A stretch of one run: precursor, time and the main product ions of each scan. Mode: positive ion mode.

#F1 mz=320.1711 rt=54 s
#mass/charge	intensity
100.0505	268
102.9335	373
122.0936	311
125.0594	302
142.9228	273
144.9264	222
144.9985	141
153.0388	1000
153.1074	195
160.9147	113
181.2295	101
184.9022	129
192.8533	492
202.8442	216
202.9057	136
213.2399	142
219.8230	79
246.1151	85

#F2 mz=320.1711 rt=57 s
#mass/charge	intensity
102.9406	164
116.9741	322
122.0852	1000
122.9502	260
125.0610	203
130.8744	246
150.0886	237
152.8992	253
158.9193	649
159.8977	930
180.8346	944
182.9574	152
202.9058	621
202.9569	138
215.0310	192
216.8901	219
279.7383	294
287.0708	155

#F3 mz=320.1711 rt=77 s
#mass/charge	intensity
100.0557	285
112.8960	169
122.9458	423
137.9861	234
144.9180	100
157.0718	351
166.9679	172
174.9771	95
186.9093	750
189.2122	84
192.9297	181
196.1049	69
202.9059	1000
210.0569	95
222.2276	77
256.8264	95
261.9988	74
278.2344	55

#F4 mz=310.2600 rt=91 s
#mass/charge	intensity
108.0398	313
110.0930	189
112.0763	178
112.1096	732
122.0615	1000
124.0729	402
127.0955	173
130.9594	202
134.0925	217
136.9233	455
138.0896	330
139.0833	618
145.9733	540
152.8992	452
155.1170	327
156.1201	233
176.8765	217
187.0975	182

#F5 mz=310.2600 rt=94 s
#mass/charge	intensity
106.0605	180
110.0596	525
110.0954	281
111.1056	128
112.1081	963
113.0767	180
113.9660	133
114.9626	182
122.0584	620
122.0989	324
124.0689	108
139.0880	1000
140.0901	99
165.1004	232
170.0724	279
172.9997	108
202.8198	143
204.8225	97

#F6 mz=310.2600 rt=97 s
#mass/charge	intensity
103.0533	238
109.0853	204
110.0629	290
110.0978	1000
112.0807	128
112.1145	597
112.8969	153
113.0223	131
113.1111	201
120.9590	121
122.0587	366
139.0869	988
140.0880	376
148.9027	169
151.0799	170
162.9050	134
181.1328	142
202.9084	241

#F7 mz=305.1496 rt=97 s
#mass/charge	intensity
113.0712	311
117.9279	267
124.0704	337
126.9774	1000
128.9923	325
130.0038	349
130.9904	690
139.9996	406
143.0077	431
145.0288	449
147.0186	262
151.9993	492
157.0079	278
159.0170	320
184.0490	299
185.0352	402
186.0414	307
204.8067	331

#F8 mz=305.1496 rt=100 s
#mass/charge	intensity
100.9638	348
103.9804	306
113.9848	682
126.9860	243
127.9968	563
129.0021	1000
129.9893	344
130.8745	270
132.0146	271
140.0062	243
143.0113	284
145.0219	788
151.9991	268
153.9922	342
154.9068	344
157.0218	428
159.0216	286
185.0449	327

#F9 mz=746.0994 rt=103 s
#mass/charge	intensity
108.0455	172
122.9259	73
136.0605	450
137.0643	63
150.0535	447
204.0622	99
212.8493	86
258.0548	64
276.0612	65
302.0410	1000
303.0496	93
312.0380	56
320.0544	349
321.0596	62
330.0582	52
400.0125	115
410.0168	94
428.0366	55

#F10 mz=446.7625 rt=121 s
#mass/charge	intensity
174.8940	155
196.8696	24
212.8510	1000
214.8513	271
234.8242	24
250.8051	91

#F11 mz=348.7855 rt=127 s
#mass/charge	intensity
107.9099	90
118.0939	90
127.1157	129
139.0224	80
165.9502	80
201.0701	89
208.1330	82
210.9373	120
212.8488	1000
214.8577	133
214.9076	94
230.0774	94
239.8219	85
257.1863	126
259.0867	104
277.8634	90
278.8745	202

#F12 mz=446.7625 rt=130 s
#mass/charge	intensity
156.8815	26
174.8945	111
212.8515	1000
214.8476	311
270.1248	22
352.7392	25

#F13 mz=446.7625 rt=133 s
#mass/charge	intensity
174.8954	118
212.8529	1000
214.8498	184

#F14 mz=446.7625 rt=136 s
#mass/charge	intensity
174.8964	122
212.8503	1000
214.8490	235

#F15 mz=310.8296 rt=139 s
#mass/charge	intensity
118.9247	198
136.9296	1000
137.0919	80
144.0552	79
149.8844	79
152.1471	113
192.0763	369
208.0197	336
212.8609	374
236.1507	70
243.1604	89
308.0415	79

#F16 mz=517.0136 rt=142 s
#mass/charge	intensity
129.0985	23
158.8781	38
174.8948	1000
174.9570	34
175.8679	20
176.1661	29
176.8954	187
212.8514	38
252.8056	49
380.8552	66
448.2727	21
454.2151	109
469.8461	33

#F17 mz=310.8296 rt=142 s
#mass/charge	intensity
118.9343	89
122.0525	204
133.0734	67
135.0507	145
136.0746	185
136.9292	1000
139.0881	647
139.1373	73
139.9830	65
164.0529	73
171.0218	227
172.0268	116
208.0221	758
208.0941	122
214.8446	373
226.0261	448
237.1494	67
308.9454	67

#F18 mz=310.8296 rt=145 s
#mass/charge	intensity
108.0413	490
112.0732	548
118.9218	1000
120.0784	129
136.9273	880
140.0889	360
149.9825	67
154.8955	190
197.0298	311
202.9150	635
214.8658	137
226.0268	249
235.2630	87
263.8367	68
287.9621	87
293.6845	68
297.9676	67
302.1220	88

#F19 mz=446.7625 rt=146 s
#mass/charge	intensity
114.0846	45
156.8865	28
174.9073	25
176.8881	113
212.8477	1000
212.9742	27
214.8463	226
249.8733	21

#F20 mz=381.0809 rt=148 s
#mass/charge	intensity
112.1122	1000
112.1465	146
136.0586	212
136.9317	161
157.1335	148
202.9068	110
212.8395	55
220.9280	234
254.2732	52
255.1320	58
282.8883	213
301.9150	99
304.9549	52
330.3338	58
337.9594	46
340.1442	53

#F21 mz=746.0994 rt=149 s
#mass/charge	intensity
108.0438	160
136.0616	457
150.0539	279
151.0611	38
174.8979	43
178.0851	42
204.0663	135
222.0696	35
276.0655	79
302.0418	1000
303.0457	113
304.0447	35
312.0452	34
320.0522	388
400.0174	129
428.0415	48
532.6752	45
594.0168	42

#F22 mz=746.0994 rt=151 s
#mass/charge	intensity
108.0445	154
136.0612	382
137.0675	57
150.0554	303
176.9930	44
178.0880	36
204.0663	128
276.0663	58
277.0654	31
302.0436	1000
303.0468	134
312.0461	56
320.0550	299
321.0570	56
330.0587	36
400.0214	70
410.0251	29
594.0189	50

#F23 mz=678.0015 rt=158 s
#mass/charge	intensity
129.0990	203
138.0691	227
212.8485	705
214.9458	247
216.9032	179
218.9102	260
295.1739	220
312.0531	425
312.9236	315
313.9358	192
330.0558	884
330.7688	440
330.9376	1000
348.9431	192
349.9994	488
368.0176	229
410.9032	318
422.7243	237

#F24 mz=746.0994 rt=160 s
#mass/charge	intensity
108.0443	177
136.0614	421
150.0542	368
176.9931	53
178.0887	38
204.0667	66
222.0745	44
258.0560	34
276.0649	87
302.0428	1000
303.0450	156
312.0490	82
320.0542	298
321.0576	32
400.0193	140
410.0291	34
428.0341	52
594.0103	34

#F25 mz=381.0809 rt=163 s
#mass/charge	intensity
120.0759	337
136.0636	308
148.0932	286
167.0938	176
181.1262	220
182.9118	106
186.9385	261
192.8626	319
202.9068	1000
206.9606	346
220.9219	659
232.8651	328
249.9321	410
249.9771	177
292.8361	301
294.8459	129
315.7265	94
373.3452	222

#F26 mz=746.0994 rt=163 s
#mass/charge	intensity
108.0446	161
136.0622	449
137.0629	53
150.0556	406
176.9963	34
178.0855	50
204.0663	146
222.0752	39
276.0648	87
302.0432	1000
303.0458	146
312.0522	37
320.0539	331
321.0603	56
330.0591	28
400.0173	125
410.0298	41
594.0145	31

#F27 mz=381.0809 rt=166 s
#mass/charge	intensity
104.0564	209
108.0396	268
110.0631	894
112.1099	425
115.0874	390
119.0585	318
127.0876	1000
150.0527	713
186.9063	203
202.8988	383
204.0788	239
214.8515	194
216.0264	191
220.9019	280
221.1017	266
222.0765	307
241.8638	372
282.8401	157

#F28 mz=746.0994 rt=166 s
#mass/charge	intensity
108.0434	138
136.0619	390
150.0552	397
151.0571	46
176.9943	39
178.0874	68
204.0651	103
276.0649	87
301.0554	34
302.0432	1000
303.0442	172
312.0446	63
320.0540	395
321.0602	35
400.0211	93
410.0245	46
428.0332	38
594.0171	42

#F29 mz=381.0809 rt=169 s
#mass/charge	intensity
108.0436	122
112.1087	113
117.0537	170
119.0479	118
120.9586	126
129.9520	242
136.0626	979
150.0551	650
157.1136	141
163.0776	217
173.0775	170
186.9119	333
202.9075	1000
216.8965	364
220.9163	426
241.8584	169
252.0330	149
324.8566	129

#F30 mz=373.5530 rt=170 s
#mass/charge	intensity
108.0442	350
109.0495	31
118.0681	21
118.9184	27
119.0347	123
123.0569	28
124.0395	26
125.0720	43
136.0614	1000
136.9305	39
137.0657	81
148.0508	30
150.0506	25
160.0725	25
182.9041	35
204.0677	66
284.0381	23

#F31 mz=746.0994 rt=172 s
#mass/charge	intensity
108.0444	141
136.0618	418
137.0660	54
150.0551	366
151.0568	38
176.9929	44
178.0893	41
204.0656	98
258.0554	35
276.0608	63
302.0427	1000
303.0471	156
312.0503	59
320.0529	298
321.0539	69
400.0181	131
410.0278	51
428.0432	36

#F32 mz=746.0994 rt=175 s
#mass/charge	intensity
108.0448	80
136.0623	272
137.0641	33
150.0543	342
176.9957	28
178.0833	46
204.0653	67
258.0492	36
276.0667	60
302.0421	1000
303.0452	97
312.0497	46
320.0531	273
321.0593	47
400.0163	66
401.0191	33
410.0267	52
594.0123	32

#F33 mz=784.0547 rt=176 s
#mass/charge	intensity
136.0539	289
160.0739	298
203.0831	243
222.0759	337
302.0409	385
312.0476	432
313.0486	247
314.0186	237
320.0534	266
330.0641	338
330.9380	727
339.9965	1000
341.0062	272
350.0026	493
351.0162	449
368.0130	586
436.9909	193
447.9707	519

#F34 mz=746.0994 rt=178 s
#mass/charge	intensity
108.0434	118
136.0627	360
137.0609	40
150.0560	279
176.9944	80
178.0869	62
204.0641	67
222.0740	50
258.0468	32
276.0617	72
302.0426	1000
303.0455	109
312.0489	65
320.0528	308
321.0577	37
400.0200	105
410.0226	62
508.0052	29

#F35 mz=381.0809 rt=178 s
#mass/charge	intensity
108.0428	497
118.0625	174
118.9139	181
119.0348	178
120.0769	295
129.1342	173
136.0630	712
136.9195	150
137.9666	154
139.0966	211
168.0786	154
202.9079	1000
220.9202	458
232.8624	211
282.8744	231
284.7894	198
312.0500	181
366.7419	207

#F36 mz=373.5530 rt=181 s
#mass/charge	intensity
106.0282	35
108.0457	331
109.0437	21
119.0344	123
120.0446	43
122.0625	20
123.0564	35
130.0637	26
136.0626	1000
136.9326	22
137.0648	91
158.9845	28
191.0793	31
222.0744	37

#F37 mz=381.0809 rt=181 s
#mass/charge	intensity
108.0479	115
112.1081	254
119.0421	299
129.1410	105
129.1716	85
136.0621	1000
136.9250	150
137.0613	365
140.9500	240
182.8976	183
182.9677	409
184.8992	90
200.9206	220
202.9136	150
220.9133	390
259.8812	105
260.8352	155
262.8710	155

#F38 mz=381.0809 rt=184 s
#mass/charge	intensity
110.0574	298
119.0296	651
123.0050	220
124.0387	248
125.0704	412
136.0617	1000
158.0332	254
200.9188	285
202.9043	428
204.9200	355
216.8985	245
220.8755	319
220.9152	606
222.0801	372
232.8637	271
292.1639	234
294.8478	403
344.8296	330

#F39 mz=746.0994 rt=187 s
#mass/charge	intensity
108.0456	155
136.0616	448
137.0664	46
150.0551	365
176.9958	78
204.0669	100
222.0764	45
258.0550	54
276.0621	92
302.0424	1000
303.0463	200
312.0503	75
320.0539	436
330.0649	39
400.0200	85
410.0224	61
489.9898	37
594.0063	66

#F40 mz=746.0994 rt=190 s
#mass/charge	intensity
108.0429	102
136.0610	360
150.0559	283
151.0602	37
176.9917	47
178.0880	49
204.0665	110
222.0736	39
276.0638	97
277.0663	37
302.0430	1000
303.0458	120
312.0516	96
320.0527	274
321.0596	36
400.0214	113
410.0260	61
594.0178	36

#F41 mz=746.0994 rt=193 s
#mass/charge	intensity
108.0438	156
136.0623	366
137.0655	40
150.0550	333
151.0539	54
196.1010	46
204.0645	146
222.0753	44
276.0652	60
302.0432	1000
303.0448	195
312.0467	90
320.0536	246
321.0580	96
400.0204	96
410.0276	55
428.0438	42
594.0252	58

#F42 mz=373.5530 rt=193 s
#mass/charge	intensity
106.0641	26
108.0436	365
109.0469	54
119.0353	142
120.0407	24
121.0219	22
123.0590	34
125.0691	29
130.0645	33
136.0621	1000
136.9277	63
137.0645	79
150.0535	22
176.9954	23
178.9472	22
204.0641	47
302.0457	29
320.0569	23

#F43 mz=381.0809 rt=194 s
#mass/charge	intensity
111.0753	263
123.0597	1000
126.0879	440
136.0570	705
142.9510	439
151.0587	563
172.9823	552
202.9033	750
203.9514	436
209.9759	293
220.9174	675
227.8723	314
254.9531	227
259.8694	469
264.8267	356
279.9223	266
282.8756	408
297.8050	263

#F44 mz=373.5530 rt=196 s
#mass/charge	intensity
106.0265	39
106.0657	20
108.0445	362
109.0488	67
111.0411	23
119.0341	124
120.0430	22
125.0693	44
130.0631	40
136.0620	1000
137.0656	98
150.0531	32
176.0677	38
200.9186	25
204.0653	60
240.0846	25
320.0291	28

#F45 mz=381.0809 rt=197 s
#mass/charge	intensity
108.0422	1000
112.1145	248
119.0473	263
123.0468	237
124.0355	334
125.0744	500
132.0558	347
136.0583	654
164.0620	224
182.9126	315
190.9398	585
198.8868	982
202.0192	265
213.0472	233
220.9178	589
221.9149	321
232.8660	413
283.8273	303

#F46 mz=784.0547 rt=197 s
#mass/charge	intensity
136.0728	428
150.0540	485
160.0748	442
178.0852	719
204.0647	396
222.0777	375
250.1014	583
302.0532	313
330.9362	842
340.0014	688
341.0001	387
350.0013	1000
368.0299	403
382.9616	294
436.9860	480
437.9816	473
613.9703	424
631.9865	365

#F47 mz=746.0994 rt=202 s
#mass/charge	intensity
108.0439	186
136.0615	454
150.0557	465
176.9936	48
178.0818	55
204.0661	81
258.0510	39
276.0628	78
302.0428	1000
303.0442	145
312.0455	51
320.0533	394
321.0506	57
330.0552	71
400.0133	166
401.0201	45
410.0275	61
508.0065	53

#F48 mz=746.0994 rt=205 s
#mass/charge	intensity
108.0465	117
136.0626	357
137.0637	51
150.0550	333
151.0606	69
176.9936	47
178.0860	74
204.0632	50
222.0844	56
258.0512	47
276.0636	64
302.0431	1000
303.0468	195
312.0511	44
320.0541	358
400.0207	62
410.0261	95
594.0160	49

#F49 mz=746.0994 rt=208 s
#mass/charge	intensity
108.0439	237
136.0622	489
150.0557	479
160.0757	37
176.9889	48
178.0836	86
204.0658	90
222.0836	35
276.0649	74
302.0432	1000
303.0460	162
312.0490	63
320.0550	362
321.0550	68
400.0208	184
410.0295	58
428.0263	50
430.0422	44

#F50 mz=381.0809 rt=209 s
#mass/charge	intensity
112.1092	339
119.0357	326
136.0650	498
136.9329	356
159.0641	276
164.8755	129
170.9126	230
183.0150	147
202.0793	159
202.9030	406
220.9211	1000
227.8386	126
232.8671	417
234.9306	125
240.8717	120
304.8326	164
312.0421	336
334.0052	120

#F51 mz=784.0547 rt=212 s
#mass/charge	intensity
129.0976	333
129.1370	344
150.0622	217
178.0804	505
196.1025	284
216.9094	305
222.0829	1000
312.0475	259
330.0625	283
330.9435	667
339.9980	426
350.0049	851
364.8643	290
368.0224	299
437.9721	491
447.9890	303
569.1406	209
693.3465	300

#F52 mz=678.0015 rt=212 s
#mass/charge	intensity
136.0609	1000
136.9781	249
216.8998	159
221.1262	314
234.9613	201
298.9043	285
312.0497	230
316.9354	314
319.1789	173
330.0657	146
330.9374	170
350.0065	448
368.7946	218
396.9051	258
418.9571	221
466.6753	177
584.8272	162
670.1422	209

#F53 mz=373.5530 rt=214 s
#mass/charge	intensity
108.0453	329
109.0470	35
119.0344	59
120.0425	43
122.0575	41
123.0545	28
136.0617	1000
136.9289	70
137.0648	151
148.0490	30
150.0569	55
159.0660	32
176.0708	38
176.9962	48
178.0696	45
180.0636	24
204.0637	69
284.0248	33

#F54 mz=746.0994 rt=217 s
#mass/charge	intensity
108.0459	106
136.0615	343
150.0553	357
151.0607	40
176.9938	37
178.0856	39
204.0652	91
222.0790	64
276.0605	54
302.0446	1000
303.0471	164
312.0541	48
320.0539	297
321.0567	40
400.0226	66
428.0388	35
489.9917	50
594.0222	44

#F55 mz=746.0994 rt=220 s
#mass/charge	intensity
108.0445	110
136.0620	333
150.0550	391
176.9935	44
178.0843	74
204.0668	84
222.0794	30
258.0471	36
276.0613	79
301.0599	31
302.0435	1000
303.0458	148
312.0485	54
320.0528	307
400.0207	92
410.0267	55
428.0362	42
594.0251	50

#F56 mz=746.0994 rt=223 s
#mass/charge	intensity
108.0445	103
136.0617	371
150.0553	404
178.0869	55
204.0620	93
222.0781	35
276.0637	51
284.0242	29
302.0417	1000
303.0437	78
312.0518	54
320.0539	294
400.0218	183
410.0212	58
411.0258	29
428.0364	33
514.0449	35
594.0115	38

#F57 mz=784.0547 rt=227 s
#mass/charge	intensity
136.0554	253
178.0795	517
204.0630	627
222.0836	309
303.0304	269
312.0497	248
319.0966	282
330.0576	329
330.9401	1000
340.0049	625
372.8838	262
419.9502	398
436.9829	791
437.9795	291
447.9729	553
530.6504	265
533.9895	268
631.9556	300

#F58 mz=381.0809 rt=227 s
#mass/charge	intensity
100.0756	246
108.0396	188
112.1109	577
120.0807	208
125.0716	336
129.1406	277
136.0579	477
136.9290	204
150.0575	288
152.8982	320
202.9044	860
220.9180	1000
239.9899	163
240.8693	155
264.8265	506
264.8622	389
276.8349	201
286.2805	229

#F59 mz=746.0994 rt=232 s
#mass/charge	intensity
108.0433	125
136.0622	420
150.0563	464
178.0845	96
204.0660	171
222.0771	36
258.0497	52
276.0584	107
302.0421	1000
303.0442	149
312.0481	69
320.0540	394
321.0579	66
330.0599	45
400.0192	107
410.0301	87
489.9820	32
594.0193	54

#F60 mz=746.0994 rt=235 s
#mass/charge	intensity
108.0440	203
136.0618	435
150.0550	479
176.9950	43
178.0856	41
204.0689	129
222.0740	57
276.0637	94
295.0752	38
302.0441	1000
303.0424	102
312.0549	103
320.0514	361
330.0612	38
400.0242	123
410.0263	84
575.1974	38
594.0147	34

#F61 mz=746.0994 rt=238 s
#mass/charge	intensity
108.0451	121
136.0620	401
150.0554	339
151.0562	45
178.0875	76
204.0630	110
222.0735	58
258.0534	90
276.0623	97
302.0429	1000
303.0479	104
320.0535	341
321.0547	93
330.0490	48
400.0153	169
410.0241	46
507.9896	46
594.0297	40

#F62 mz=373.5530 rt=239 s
#mass/charge	intensity
108.0447	442
118.9210	23
119.0323	59
125.0725	23
130.0642	26
136.0615	1000
137.0614	100
148.0555	46
150.0556	26
176.9924	30
178.0858	22
188.0691	23
198.8773	20
204.0677	55

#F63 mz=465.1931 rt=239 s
#mass/charge	intensity
107.0518	425
136.0553	498
148.0312	381
162.0663	549
182.9586	346
193.0662	300
281.1039	985
282.1077	734
283.1258	871
297.1004	390
309.1271	434
310.1384	1000
311.1466	412
313.0735	302
329.0781	556
347.0816	348
375.1249	607
385.2234	428

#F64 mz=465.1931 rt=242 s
#mass/charge	intensity
110.0676	169
122.0773	318
186.0682	227
256.0894	270
265.0706	166
281.1044	706
282.1201	205
283.1166	587
284.1278	198
297.0895	247
299.1016	187
310.1478	1000
311.1476	213
315.1017	161
362.0960	217
390.1279	220
416.1353	200
447.1773	348

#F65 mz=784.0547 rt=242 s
#mass/charge	intensity
110.0750	310
147.1098	571
178.0922	327
250.0944	534
312.9197	302
314.9259	447
330.9471	1000
340.8281	531
350.0117	505
454.9985	366
517.9270	358
518.9893	344
533.9892	293
616.0444	319
621.6364	285
631.9990	347
690.1119	537
750.0212	464

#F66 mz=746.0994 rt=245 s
#mass/charge	intensity
108.0440	139
136.0616	444
150.0547	396
178.0851	56
204.0641	83
222.0741	41
258.0511	64
276.0625	80
284.0359	58
302.0431	1000
303.0437	162
312.0523	47
320.0536	313
330.0609	52
400.0173	130
410.0262	57
428.0376	63
438.1035	39

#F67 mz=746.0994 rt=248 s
#mass/charge	intensity
108.0456	61
136.0619	373
137.0669	58
150.0548	387
176.9967	54
178.0843	111
204.0634	102
222.0765	33
276.0675	61
302.0436	1000
303.0389	82
312.0532	66
320.0511	252
321.0519	36
382.0004	34
400.0187	109
410.0212	48
594.0032	38

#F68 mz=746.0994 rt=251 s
#mass/charge	intensity
108.0443	135
136.0625	263
150.0554	379
151.0557	54
176.9953	61
178.0830	43
204.0640	50
222.0721	35
276.0625	73
302.0433	1000
303.0408	100
312.0500	51
320.0548	195
321.0566	38
330.0597	62
400.0181	134
410.0258	109
557.9936	40

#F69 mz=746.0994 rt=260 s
#mass/charge	intensity
108.0456	130
136.0618	492
137.0659	74
150.0552	348
151.0608	41
178.0853	141
204.0668	62
222.0757	46
276.0594	67
302.0449	1000
303.0495	150
304.0444	69
313.0588	52
320.0535	278
321.0500	59
400.0157	115
428.0305	60
507.9864	54

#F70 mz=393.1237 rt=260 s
#mass/charge	intensity
118.9238	136
133.0630	161
136.0567	1000
136.9343	196
137.0615	155
150.0546	172
152.0777	139
160.9284	142
216.8970	242
217.0709	203
228.9267	148
238.0776	134
273.0757	134
280.0809	121
285.0502	127
301.0415	251
302.0487	140
310.1371	332

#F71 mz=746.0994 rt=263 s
#mass/charge	intensity
108.0458	79
136.0615	497
150.0560	277
176.9941	105
204.0694	184
276.0670	101
294.0607	43
302.0416	1000
303.0406	192
312.0511	62
320.0497	341
321.0619	51
400.0189	116
410.0200	87
428.0375	45
456.4598	141
508.0005	43
594.0244	56

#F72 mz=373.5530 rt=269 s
#mass/charge	intensity
108.0451	381
109.0481	39
115.0394	36
119.0368	129
121.0469	24
122.0657	36
136.0620	1000
137.0640	62
150.0524	21
151.0884	23
200.8824	23
204.0654	21
222.0805	20
262.8734	23
282.8801	24
284.0329	37

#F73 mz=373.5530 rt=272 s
#mass/charge	intensity
108.0458	257
119.0353	54
122.0551	33
125.0679	47
132.0727	23
136.0622	1000
136.9313	23
137.0637	102
147.0609	36
148.0365	21
158.0643	35
176.9941	72
188.9868	28
204.0668	39
302.0451	31

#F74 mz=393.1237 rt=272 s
#mass/charge	intensity
107.0454	140
108.0490	605
119.0622	255
122.0322	173
136.0571	1000
136.9281	213
149.0418	137
152.0858	166
164.0836	175
195.0533	154
216.8910	154
270.8983	129
282.1146	173
285.0351	216
292.8406	151
301.0727	138
310.0822	152
311.0625	136

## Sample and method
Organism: Homo sapiens
Instrument: 6530 QTOF
Time: 4 h
Data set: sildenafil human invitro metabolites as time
